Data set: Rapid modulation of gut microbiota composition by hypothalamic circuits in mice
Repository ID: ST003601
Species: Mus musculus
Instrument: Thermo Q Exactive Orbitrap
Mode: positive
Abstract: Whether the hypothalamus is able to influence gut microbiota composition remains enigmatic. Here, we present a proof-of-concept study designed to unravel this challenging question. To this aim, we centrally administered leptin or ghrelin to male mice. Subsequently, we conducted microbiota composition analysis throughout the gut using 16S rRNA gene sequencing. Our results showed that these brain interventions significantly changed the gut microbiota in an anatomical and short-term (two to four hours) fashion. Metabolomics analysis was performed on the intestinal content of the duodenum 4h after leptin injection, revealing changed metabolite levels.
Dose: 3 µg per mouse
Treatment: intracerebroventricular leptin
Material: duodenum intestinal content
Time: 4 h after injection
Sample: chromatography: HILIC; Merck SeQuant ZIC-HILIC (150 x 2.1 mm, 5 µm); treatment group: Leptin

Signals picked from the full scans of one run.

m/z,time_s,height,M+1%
146.1175,115,5.2e4,-
123.0996,115,4.8e4,-
167.0815,115,4.6e4,-
324.2893,115,4.4e4,-
158.1176,115,4.4e4,-
300.1916,118,8.1e5,-
286.1758,118,4.5e5,-
399.2599,118,3.8e5,-
314.2070,118,2.1e5,-
501.3355,118,2.0e5,29
259.1650,118,2.0e5,-
486.2887,118,1.7e5,-
476.3060,118,1.7e5,-
340.2225,118,1.4e5,-
445.2652,118,1.1e5,-
406.2069,118,9.4e4,-
204.0867,118,8.8e4,-
96.0440,118,7.3e4,-
431.2496,118,6.0e4,-
188.0918,118,3.6e4,-
156.1019,121,1.2e6,-
417.2340,121,3.2e5,-
229.1182,121,1.9e5,-
504.2488,121,1.7e5,-
173.1285,121,1.6e5,-
638.3896,121,1.5e5,-
166.1226,121,1.4e5,-
497.3034,121,1.1e5,-
344.2177,121,8.7e4,-
168.1019,121,7.6e4,-
80.0369,121,4.4e4,-
425.2391,124,1.6e6,19
298.0966,124,1.2e6,-
844.6870,124,8.4e5,51
190.1073,124,6.4e5,-
497.3583,124,4.6e5,-
123.0854,124,3.7e5,-
213.1232,124,3.1e5,-
155.1178,124,2.9e5,-
334.1427,124,2.7e5,-
185.1285,124,2.2e5,-
332.1633,124,2.2e5,-
526.2691,124,2.1e5,-
172.0967,124,2.0e5,-
816.6557,124,1.9e5,-
399.2235,124,1.7e5,-
155.1066,124,1.3e5,-
473.2253,124,1.2e5,-
320.1601,124,9.8e4,-
159.1129,124,9.8e4,-
842.6715,124,8.9e4,-
293.1493,124,8.7e4,-
148.1120,124,5.7e4,-
69.0449,124,3.0e4,-
225.1233,124,2.6e4,-
669.4140,128,9.7e5,44
444.2449,128,9.6e5,22
551.2855,128,7.7e5,-
183.1128,128,7.3e5,-
164.0739,128,6.9e5,-
461.2716,128,4.1e5,-
403.2006,128,2.9e5,-
790.6397,128,2.3e5,54
595.3805,128,2.3e5,-
818.6708,128,2.1e5,64
300.1551,128,1.7e5,-
441.2704,128,1.6e5,-
152.0648,128,1.4e5,-
344.1812,128,1.4e5,-
113.0708,128,1.1e5,-
342.2019,128,8.9e4,-
466.3160,128,8.9e4,-
483.3435,128,8.8e4,-
832.6852,128,8.0e4,62
152.0818,128,7.0e4,-
140.0818,128,5.7e4,-
181.1334,128,3.9e4,-
502.4976,128,3.8e4,-
222.1488,128,3.4e4,-
167.1178,128,3.0e4,-
269.1495,128,2.6e4,-
139.1117,131,1.7e6,9
408.2928,131,1.3e6,26
884.5434,131,1.2e6,56
526.3230,131,4.0e5,-
385.2441,131,3.1e5,-
762.6084,131,3.0e5,-
480.3315,131,2.9e5,34
650.3894,131,2.6e5,45
402.1691,131,1.4e5,-
520.3326,131,1.1e5,-
385.2726,131,9.6e4,-
121.1012,131,5.8e4,-
158.0812,131,5.2e4,-
478.2631,131,5.1e4,-
142.0863,131,5.0e4,-
226.1648,131,4.6e4,-
120.1019,131,3.4e4,-
137.0710,131,3.2e4,-
734.5773,134,1.6e6,43
274.1395,134,7.5e5,-
176.0739,134,5.4e5,-
597.3062,134,5.1e5,33
860.5429,134,1.6e5,-
288.1551,134,1.3e5,-
148.0968,134,6.5e4,-
664.3685,134,3.1e4,-
141.1022,138,6.5e5,-
320.1270,138,3.7e5,-
413.2756,138,3.2e5,-
332.1810,138,3.0e5,-
286.1758,138,3.0e5,-
329.1525,138,2.3e5,-
246.0970,138,1.7e5,-
264.1078,138,1.6e5,-
226.1184,138,1.1e5,-
138.0550,138,9.2e4,-
106.0526,138,7.7e4,-
103.9552,138,5.8e4,-
217.1182,141,4.9e5,-
340.2302,141,2.8e5,-
277.0850,141,1.5e5,-
364.1865,141,1.3e5,-
282.1194,141,1.2e5,-
126.0913,141,8.4e4,-
248.1140,144,1.4e6,-
836.5428,144,9.2e5,55
357.2128,144,6.0e5,-
427.2548,144,5.4e5,20
272.1602,144,3.0e5,-
162.0760,144,2.5e5,-
526.3008,144,2.5e5,-
374.1629,144,1.5e5,-
392.1912,144,1.2e5,-
429.2342,144,8.2e4,-
234.0792,144,7.3e4,-
366.1754,144,7.0e4,-
640.4047,144,4.9e4,-
448.2537,144,4.8e4,-
372.3105,144,4.7e4,-
145.1084,144,4.7e4,-
85.0606,144,3.2e4,-
100.0757,147,1.4e6,-
258.1446,147,7.3e5,12
359.1919,147,5.2e5,-
399.2598,147,4.8e5,20
180.0879,147,3.7e5,-
482.3294,147,3.4e5,36
480.2774,147,2.3e5,35
418.2254,147,2.2e5,18
371.2283,147,1.9e5,-
486.2920,147,1.9e5,-
442.2651,147,1.7e5,-
161.0920,147,1.5e5,-
452.3366,147,1.4e5,-
812.5428,147,1.4e5,-
450.2695,147,1.0e5,-
287.1597,147,1.0e5,-
466.1982,147,8.8e4,-
583.2906,147,8.1e4,-
388.1530,147,7.6e4,-
142.1226,147,7.2e4,-
814.5574,147,6.7e4,-
564.3583,147,5.5e4,-
203.1391,147,4.3e4,-
112.0870,147,3.7e4,-
165.1022,147,3.5e4,-
450.2333,147,3.5e4,-
136.0757,147,3.5e4,-
96.0443,147,3.4e4,-
559.3771,147,3.4e4,-
141.0658,147,3.2e4,-
420.3313,147,3.2e4,-
876.5572,147,2.8e4,-
138.0661,147,2.8e4,-
362.2029,151,9.5e5,-
123.0854,151,9.3e5,-
83.0579,151,4.1e5,-
256.1289,151,2.9e5,-
557.3616,151,1.5e5,-
434.2389,151,6.7e4,-
642.4197,151,6.1e4,-
223.1691,151,5.1e4,-
540.3364,151,5.0e4,-
768.5516,151,3.7e4,-
68.0496,151,3.3e4,-
202.1298,151,3.1e4,-
529.2939,154,6.5e5,28
147.0763,154,4.2e5,-
129.0658,154,2.6e5,-
499.3563,154,1.7e5,-
524.3436,154,1.7e5,-
770.5687,154,9.8e4,51
337.2728,154,8.3e4,-
346.1428,154,8.2e4,-
88.1120,154,6.8e4,-
573.3562,154,5.7e4,-
235.0745,154,5.0e4,-
626.3888,154,4.9e4,-
81.0482,154,4.4e4,-
